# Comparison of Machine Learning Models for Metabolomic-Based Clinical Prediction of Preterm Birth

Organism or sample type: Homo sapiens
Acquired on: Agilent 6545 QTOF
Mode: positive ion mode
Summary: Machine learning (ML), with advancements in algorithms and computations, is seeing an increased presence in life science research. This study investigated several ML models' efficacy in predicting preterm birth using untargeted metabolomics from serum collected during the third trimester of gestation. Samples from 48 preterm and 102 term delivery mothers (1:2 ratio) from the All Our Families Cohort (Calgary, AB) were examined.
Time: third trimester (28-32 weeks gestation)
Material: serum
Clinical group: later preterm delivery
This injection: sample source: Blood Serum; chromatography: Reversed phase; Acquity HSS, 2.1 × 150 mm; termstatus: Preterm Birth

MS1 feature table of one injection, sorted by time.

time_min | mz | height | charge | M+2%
8.03 | 288.920 | 3.4e2 | - | -
8.03 | 159.964 | 3.1e2 | - | -
8.03 | 277.921 | 3.0e2 | - | -
8.03 | 281.171 | 2.7e2 | - | -
8.04 | 221.151 | 1.0e3 | - | -
8.05 | 87.924 | 2.8e2 | - | -
8.05 | 279.155 | 2.8e2 | - | -
8.06 | 247.130 | 3.8e2 | - | -
8.06 | 265.177 | 2.6e2 | - | -
8.07 | 145.035 | 3.5e2 | - | -
8.07 | 140.951 | 2.6e2 | - | -
8.07 | 223.130 | 3.3e2 | - | -
8.08 | 100.957 | 3.7e2 | - | -
8.08 | 220.934 | 3.0e2 | - | -
8.10 | 321.145 | 4.4e2 | - | -
8.10 | 358.294 | 2.4e2 | - | -
8.10 | 275.161 | 2.3e2 | - | -
8.10 | 274.272 | 3.1e2 | - | -
8.10 | 339.892 | 2.7e2 | - | -
8.11 | 130.966 | 3.5e2 | - | -
8.11 | 307.187 | 7.2e2 | - | -
8.11 | 64.015 | 3.3e2 | - | -
8.11 | 367.209 | 3.1e2 | - | -
8.12 | 178.123 | 9.4e2 | - | -
8.12 | 112.956 | 4.6e2 | - | -
8.12 | 385.220 | 4.1e2 | - | -
8.12 | 212.088 | 4.5e2 | - | -
8.12 | 156.965 | 2.9e2 | - | -
8.12 | 417.243 | 2.5e2 | - | -
8.13 | 100.076 | 3.0e2 | - | -
8.13 | 425.213 | 7.5e2 | - | -
8.14 | 255.156 | 1.5e3 | - | -
8.15 | 293.172 | 2.7e2 | - | -
8.15 | 192.942 | 3.3e2 | - | -
8.16 | 226.951 | 3.0e2 | - | -
8.16 | 106.004 | 2.8e2 | - | -
8.17 | 369.224 | 8.5e2 | - | -
8.17 | 325.160 | 3.7e2 | - | -
8.17 | 70.493 | 3.3e2 | - | -
8.17 | 220.935 | 3.6e2 | - | -
8.18 | 299.182 | 7.9e2 | - | -
8.18 | 630.385 | 3.1e2 | - | -
8.20 | 432.309 | 3.9e2 | - | -
8.20 | 450.320 | 5.1e2 | - | -
8.20 | 606.382 | 3.8e2 | - | -
8.20 | 92.005 | 2.9e2 | - | -
8.21 | 414.299 | 4.3e2 | - | -
8.21 | 285.065 | 3.9e2 | - | -
8.21 | 472.302 | 1.0e3 | 1 | -
8.21 | 277.920 | 3.2e2 | - | -
8.21 | 104.008 | 2.9e2 | - | -
8.22 | 179.142 | 7.0e2 | - | -
8.22 | 608.374 | 5.0e2 | - | -
8.22 | 156.965 | 3.1e2 | - | -
8.22 | 563.375 | 1.5e3 | 1 | -
8.23 | 240.121 | 1.5e3 | - | -
8.23 | 219.135 | 7.3e2 | - | -
8.23 | 323.146 | 2.5e2 | - | -
8.24 | 253.140 | 9.1e2 | - | -
8.24 | 275.122 | 5.7e2 | - | -
8.24 | 176.142 | 5.2e2 | - | -
8.24 | 265.176 | 4.0e2 | - | -
8.24 | 309.129 | 3.4e2 | - | -
8.24 | 277.177 | 3.3e2 | - | -
8.24 | 158.002 | 2.9e2 | - | -
8.24 | 145.035 | 2.8e2 | - | -
8.25 | 155.570 | 6.4e2 | - | -
8.25 | 92.504 | 3.9e2 | - | -
8.26 | 405.187 | 4.3e2 | - | -
8.26 | 586.359 | 4.1e2 | 2 | -
8.26 | 387.179 | 3.7e2 | - | -
8.27 | 213.148 | 5.2e2 | - | -
8.27 | 425.134 | 4.3e2 | - | -
8.28 | 258.278 | 3.7e2 | - | -
8.28 | 564.347 | 5.0e2 | 2 | -
8.29 | 356.881 | 3.2e2 | - | -
8.29 | 347.179 | 4.7e2 | - | -
8.30 | 303.215 | 1.0e3 | - | -
8.30 | 259.130 | 9.4e2 | - | -
8.30 | 191.599 | 7.2e2 | - | -
8.30 | 295.151 | 4.1e2 | - | -
8.30 | 104.008 | 2.9e2 | - | -
8.31 | 285.205 | 1.3e3 | - | -
8.31 | 542.333 | 5.6e2 | 2 | -
8.31 | 171.086 | 4.7e2 | - | -
8.31 | 214.917 | 5.2e2 | - | -
8.31 | 293.172 | 4.2e2 | - | -
8.32 | 243.941 | 3.3e2 | - | -
8.32 | 64.016 | 3.6e2 | - | -
8.32 | 396.240 | 3.2e2 | - | -
8.32 | 498.809 | 3.2e2 | - | -
8.33 | 520.320 | 6.3e2 | - | -
8.33 | 253.177 | 5.0e2 | - | -
8.33 | 374.226 | 3.1e2 | - | -
8.34 | 92.504 | 4.0e2 | - | -
8.34 | 637.411 | 5.9e2 | - | -
8.34 | 305.910 | 4.3e2 | - | -
8.34 | 158.002 | 3.4e2 | - | -
8.34 | 192.943 | 3.3e2 | - | -
8.35 | 681.437 | 3.3e2 | - | -
8.36 | 309.166 | 2.7e2 | - | -
8.36 | 220.935 | 2.6e2 | - | -
8.36 | 309.130 | 3.3e2 | - | -
8.37 | 265.176 | 4.4e2 | - | -
8.37 | 140.952 | 3.1e2 | - | -
8.37 | 476.796 | 2.9e2 | - | -
8.37 | 356.881 | 2.7e2 | - | -
8.37 | 279.192 | 5.5e2 | - | -
8.37 | 78.999 | 2.7e2 | - | -
8.38 | 453.178 | 5.3e2 | - | -
8.38 | 498.307 | 5.2e2 | - | -
8.38 | 311.145 | 1.2e3 | - | -
8.38 | 224.604 | 7.3e2 | - | -
8.38 | 386.252 | 6.3e2 | - | -
8.39 | 277.178 | 1.6e3 | 1 | -
8.39 | 288.920 | 3.0e2 | - | -
8.39 | 593.385 | 8.6e2 | 1 | -
8.39 | 178.580 | 7.8e2 | - | -
8.39 | 374.163 | 5.6e2 | - | -
8.39 | 476.294 | 5.2e2 | - | -
8.39 | 281.171 | 3.1e2 | - | -
8.40 | 339.153 | 7.2e2 | - | -
8.40 | 262.143 | 6.1e2 | - | -
8.40 | 199.093 | 5.0e2 | - | -
8.40 | 208.100 | 3.6e2 | - | -
8.40 | 100.076 | 2.8e2 | - | -
8.41 | 367.171 | 6.8e2 | - | -
8.41 | 172.051 | 5.9e2 | - | -
8.41 | 114.502 | 5.2e2 | - | -
8.41 | 531.218 | 4.9e2 | - | -
8.41 | 100.957 | 3.5e2 | - | -
8.42 | 269.172 | 7.0e2 | - | -
8.42 | 275.161 | 6.7e2 | - | -
8.42 | 242.070 | 3.7e2 | - | -
8.42 | 121.028 | 3.7e2 | - | -
8.42 | 307.048 | 1.3e3 | - | -
8.42 | 324.038 | 5.8e2 | - | -
8.42 | 137.523 | 5.3e2 | - | -
8.42 | 93.989 | 4.9e2 | - | -
8.42 | 233.153 | 3.7e2 | - | -
8.42 | 340.023 | 2.9e2 | - | -
8.42 | 309.166 | 2.5e2 | - | -
8.43 | 299.182 | 1.3e3 | - | -
8.43 | 549.359 | 1.1e3 | - | -
8.43 | 279.156 | 4.6e2 | - | -
8.43 | 454.281 | 4.1e2 | - | -
8.43 | 251.127 | 4.7e2 | - | -
8.45 | 220.935 | 2.6e2 | - | -
8.45 | 126.961 | 2.5e2 | - | -
8.46 | 437.192 | 6.8e2 | - | -
8.46 | 439.229 | 5.2e2 | - | -
8.46 | 140.951 | 3.4e2 | - | -
8.47 | 505.333 | 1.5e3 | 1 | -
8.47 | 231.907 | 3.8e2 | - | -
8.47 | 288.921 | 3.1e2 | - | -
8.47 | 64.015 | 3.0e2 | - | -
8.47 | 305.910 | 2.8e2 | - | -
8.48 | 160.957 | 7.6e2 | - | -
8.48 | 333.202 | 7.4e2 | - | -
8.49 | 561.359 | 3.2e2 | - | -
8.49 | 337.160 | 3.1e2 | - | -
8.49 | 106.004 | 2.9e2 | - | -
8.49 | 167.013 | 4.8e2 | - | -
8.49 | 281.172 | 4.1e2 | - | -
8.49 | 78.999 | 2.9e2 | - | -
8.50 | 96.961 | 8.3e2 | - | -
8.50 | 277.921 | 3.0e2 | - | -
8.52 | 489.301 | 3.9e2 | - | -
8.52 | 192.943 | 3.2e2 | - | -
8.52 | 92.006 | 3.2e2 | - | -
8.52 | 159.963 | 2.8e2 | - | -
8.53 | 209.153 | 1.2e3 | - | -
8.53 | 339.177 | 8.8e2 | - | -
8.53 | 335.218 | 3.6e2 | - | -
8.53 | 243.941 | 3.3e2 | - | -
8.53 | 140.951 | 2.9e2 | - | -
8.54 | 281.172 | 3.3e2 | - | -
8.54 | 121.088 | 5.2e2 | - | -
8.54 | 432.267 | 3.3e2 | - | -
8.55 | 231.907 | 3.0e2 | - | -
8.55 | 231.136 | 5.6e2 | - | -
8.56 | 269.208 | 5.3e2 | - | -
8.57 | 305.208 | 7.2e2 | - | -
8.57 | 297.176 | 3.0e2 | - | -
8.58 | 186.981 | 3.6e2 | - | -
8.58 | 263.161 | 3.3e2 | - | -
8.59 | 220.935 | 3.3e2 | - | -
8.59 | 335.182 | 4.4e2 | - | -
8.60 | 321.166 | 5.4e2 | - | -
8.60 | 249.146 | 3.6e2 | - | -
8.60 | 243.941 | 3.0e2 | - | -
8.60 | 100.076 | 2.4e2 | - | -
8.61 | 491.298 | 3.5e2 | - | -
8.61 | 418.284 | 3.5e2 | - | -
8.61 | 87.924 | 3.0e2 | - | -
8.62 | 333.166 | 1.1e3 | - | -
8.62 | 615.380 | 3.9e2 | - | -
8.63 | 111.020 | 4.0e2 | - | -
8.63 | 100.956 | 3.6e2 | - | -
8.64 | 943.987 | 3.1e2 | - | -
8.64 | 64.015 | 2.9e2 | - | -
8.64 | 70.493 | 3.5e2 | - | -
8.65 | 571.354 | 3.9e2 | - | -
8.65 | 327.007 | 3.1e2 | - | -
8.65 | 350.986 | 9.8e2 | - | -
8.66 | 469.287 | 4.8e2 | - | -
8.66 | 352.983 | 3.4e2 | - | -
8.66 | 348.989 | 9.3e2 | - | -
8.66 | 239.125 | 8.6e2 | - | -
8.67 | 278.180 | 6.3e2 | - | -
8.68 | 235.166 | 6.9e2 | - | -
8.68 | 447.273 | 5.4e2 | - | -
8.68 | 110.008 | 4.0e2 | - | -
8.68 | 226.951 | 3.2e2 | - | -
8.68 | 288.920 | 3.0e2 | - | -
8.69 | 373.255 | 5.3e2 | - | -
8.69 | 269.172 | 4.8e2 | - | -
8.69 | 100.076 | 3.3e2 | - | -
8.69 | 106.004 | 2.6e2 | - | -
8.69 | 257.174 | 5.0e2 | - | -
8.69 | 549.344 | 3.7e2 | - | -
8.69 | 425.762 | 3.0e2 | - | -
8.69 | 279.192 | 2.9e2 | - | -
8.70 | 164.078 | 6.8e2 | - | -
8.70 | 70.494 | 3.4e2 | - | -
8.70 | 184.591 | 6.8e2 | - | -
8.70 | 271.189 | 4.2e2 | - | -
8.70 | 156.965 | 3.7e2 | - | -
8.70 | 392.211 | 3.2e2 | - | -
8.71 | 517.275 | 4.4e2 | - | -
8.71 | 527.328 | 3.5e2 | - | -
8.71 | 221.151 | 1.2e3 | - | -
8.71 | 343.247 | 7.6e2 | - | -
8.71 | 425.260 | 6.4e2 | - | -
8.71 | 305.910 | 3.4e2 | - | -
8.71 | 126.960 | 3.3e2 | - | -
8.71 | 664.423 | 2.2e2 | - | -
8.72 | 361.257 | 8.8e2 | - | -
8.72 | 200.106 | 5.6e2 | - | -
8.72 | 177.006 | 2.6e2 | - | -
8.73 | 293.135 | 3.8e2 | - | -
8.73 | 140.951 | 2.8e2 | - | -
8.73 | 277.140 | 4.3e2 | - | -
8.73 | 304.298 | 3.4e2 | - | -
8.73 | 274.273 | 2.8e2 | - | -
8.74 | 179.106 | 4.2e2 | - | -
8.74 | 195.583 | 3.3e2 | - | -
8.75 | 243.940 | 3.3e2 | - | -
8.75 | 78.999 | 3.0e2 | - | -
8.76 | 505.316 | 3.5e2 | - | -
8.77 | 130.966 | 3.1e2 | - | -
8.79 | 381.737 | 3.0e2 | - | -
8.79 | 403.749 | 3.4e2 | - | -
8.80 | 621.416 | 9.8e2 | 1 | -
8.80 | 70.494 | 3.6e2 | - | -
8.80 | 140.952 | 2.9e2 | - | -
8.80 | 237.146 | 3.9e2 | - | -
8.81 | 398.240 | 5.4e2 | - | -
8.81 | 100.076 | 2.5e2 | - | -
8.81 | 381.234 | 7.5e2 | - | -
8.81 | 403.247 | 7.4e2 | - | -
8.81 | 329.229 | 7.2e2 | - | -
8.81 | 739.479 | 3.3e2 | - | -
8.82 | 695.453 | 7.5e2 | - | -
8.82 | 106.004 | 3.1e2 | - | -
8.82 | 468.306 | 3.6e2 | - | -
8.82 | 78.999 | 2.8e2 | - | -
8.83 | 279.155 | 3.3e2 | - | -
8.84 | 453.244 | 5.1e2 | - | -
8.84 | 943.989 | 2.6e2 | - | -
8.84 | 163.586 | 6.2e2 | - | -
8.85 | 160.562 | 4.5e2 | - | -
8.85 | 254.100 | 3.5e2 | - | -
8.85 | 356.881 | 3.1e2 | - | -
8.85 | 387.191 | 1.3e3 | - | -
8.85 | 339.213 | 1.1e3 | - | -
8.85 | 172.169 | 7.3e2 | - | -
8.86 | 413.323 | 7.3e2 | - | -
8.86 | 233.587 | 4.6e2 | - | -
8.86 | 279.194 | 3.2e2 | - | -
8.86 | 226.951 | 3.1e2 | - | -
8.87 | 64.016 | 2.9e2 | - | -
8.87 | 483.302 | 2.5e2 | - | -
8.87 | 651.427 | 1.2e3 | - | -
8.89 | 106.004 | 2.8e2 | - | -
8.89 | 305.911 | 2.5e2 | - | -
8.90 | 652.431 | 4.4e2 | - | -
8.90 | 564.346 | 3.4e2 | - | -
8.90 | 130.966 | 2.9e2 | - | -
8.90 | 267.192 | 2.8e2 | - | -
8.90 | 943.988 | 2.3e2 | - | -
8.91 | 319.187 | 5.7e2 | - | -
8.92 | 325.161 | 6.5e2 | - | -
8.92 | 251.197 | 5.1e2 | - | -
8.93 | 323.146 | 7.2e2 | - | -
8.93 | 297.109 | 4.3e2 | - | -
8.93 | 317.171 | 3.9e2 | - | -
8.94 | 299.080 | 9.1e2 | - | -
8.94 | 520.320 | 5.0e2 | - | -
8.94 | 281.207 | 4.0e2 | - | -
8.94 | 110.008 | 3.6e2 | - | -
8.94 | 70.494 | 3.3e2 | - | -
8.94 | 351.177 | 3.2e2 | - | -
8.94 | 607.401 | 1.5e3 | 1 | -
8.94 | 542.332 | 4.1e2 | - | -
8.94 | 288.920 | 3.0e2 | - | -
8.95 | 140.068 | 8.0e2 | - | -
8.95 | 341.156 | 7.3e2 | - | -
8.95 | 271.086 | 6.3e2 | - | -
8.95 | 244.128 | 4.1e2 | - | -
8.95 | 197.084 | 4.1e2 | - | -
8.95 | 157.083 | 1.2e3 | - | -
8.95 | 278.208 | 9.8e2 | - | -
8.95 | 238.111 | 5.2e2 | - | -
8.96 | 241.177 | 7.6e2 | - | -
8.96 | 497.270 | 3.6e2 | - | -
8.97 | 645.322 | 5.0e2 | - | -
8.97 | 623.340 | 4.1e2 | - | -
8.97 | 380.254 | 6.5e2 | - | -
8.97 | 231.906 | 3.0e2 | - | -
8.98 | 209.189 | 4.8e2 | - | -
8.98 | 395.229 | 3.5e2 | - | -
8.98 | 220.934 | 2.3e2 | - | -
8.99 | 235.166 | 3.1e2 | - | -
9.00 | 851.394 | 8.9e2 | 1 | -
9.00 | 119.086 | 5.0e2 | - | -
9.00 | 188.143 | 4.3e2 | - | -
9.01 | 518.323 | 2.3e2 | - | -
9.01 | 227.083 | 5.9e2 | - | -
9.01 | 520.822 | 4.1e2 | - | -
9.02 | 490.288 | 1.0e3 | 1 | -
9.02 | 295.189 | 4.6e2 | - | -
9.02 | 253.631 | 1.2e3 | - | -
9.02 | 323.159 | 6.1e2 | - | -
9.02 | 138.980 | 3.1e2 | - | -
9.02 | 600.376 | 2.6e2 | - | -
9.03 | 564.378 | 4.7e2 | - | -
9.03 | 498.307 | 7.3e2 | 2 | -
9.03 | 569.328 | 3.9e2 | - | -
9.04 | 286.310 | 3.2e2 | - | -
9.05 | 469.310 | 6.2e2 | - | -
9.05 | 476.294 | 9.6e2 | - | -
9.06 | 497.270 | 3.3e2 | - | -
9.06 | 247.166 | 9.4e2 | - | -
9.07 | 224.143 | 3.4e2 | - | -
9.08 | 121.089 | 4.0e2 | - | -
9.08 | 473.816 | 3.0e2 | - | -
9.08 | 290.208 | 3.0e2 | - | -
9.08 | 139.987 | 2.6e2 | - | -
9.09 | 122.097 | 7.9e2 | - | -
9.09 | 279.192 | 3.5e2 | - | -
9.10 | 476.796 | 4.8e2 | - | -
9.10 | 547.343 | 2.9e2 | - | -
9.11 | 454.282 | 1.2e3 | 2 | -
9.11 | 191.163 | 3.2e2 | - | -
9.11 | 520.351 | 5.8e2 | - | -
9.11 | 275.161 | 3.7e2 | - | -
9.12 | 305.910 | 3.2e2 | - | -
9.12 | 92.006 | 3.2e2 | - | -
9.12 | 99.969 | 2.3e2 | - | -
9.13 | 432.770 | 6.3e2 | - | -
9.13 | 276.195 | 5.7e2 | - | -
9.14 | 323.146 | 8.2e2 | - | -
9.14 | 307.223 | 4.1e2 | - | -
9.15 | 429.791 | 4.2e2 | - | -
9.16 | 494.322 | 4.3e2 | - | -
9.16 | 451.803 | 3.4e2 | - | -
9.16 | 231.907 | 2.7e2 | - | -
9.17 | 540.304 | 5.0e2 | - | -
9.17 | 100.076 | 2.7e2 | - | -
9.17 | 432.268 | 1.5e3 | - | -
9.17 | 518.323 | 1.5e3 | - | -
9.17 | 425.213 | 5.3e2 | - | -
9.18 | 278.638 | 5.9e2 | - | -
9.19 | 70.493 | 3.9e2 | - | -
9.19 | 615.380 | 3.9e2 | - | -
9.20 | 78.999 | 3.1e2 | - | -
9.21 | 290.639 | 5.5e2 | - | -
9.21 | 410.757 | 6.3e2 | - | -
9.21 | 337.234 | 5.4e2 | - | -
9.21 | 235.166 | 5.2e2 | - | -
9.21 | 564.305 | 3.4e2 | - | -
9.22 | 542.323 | 9.7e2 | 1 | -
9.22 | 445.278 | 7.2e2 | - | -
9.22 | 324.141 | 4.5e2 | - | -
9.22 | 122.963 | 2.8e2 | - | -
9.22 | 319.187 | 5.1e2 | - | -
9.22 | 797.520 | 4.1e2 | - | -
9.22 | 159.963 | 2.7e2 | - | -
9.23 | 72.937 | 3.0e2 | - | -
9.23 | 242.117 | 7.7e2 | - | -
9.25 | 138.979 | 3.9e2 | - | -
9.25 | 305.910 | 3.4e2 | - | -
9.25 | 619.283 | 2.3e2 | - | -
9.26 | 397.255 | 5.5e2 | - | -
9.26 | 511.287 | 3.5e2 | - | -
9.26 | 943.988 | 2.5e2 | - | -
9.26 | 226.951 | 2.3e2 | - | -
9.27 | 593.367 | 4.8e2 | 2 | -
9.27 | 439.229 | 1.2e3 | 1 | -
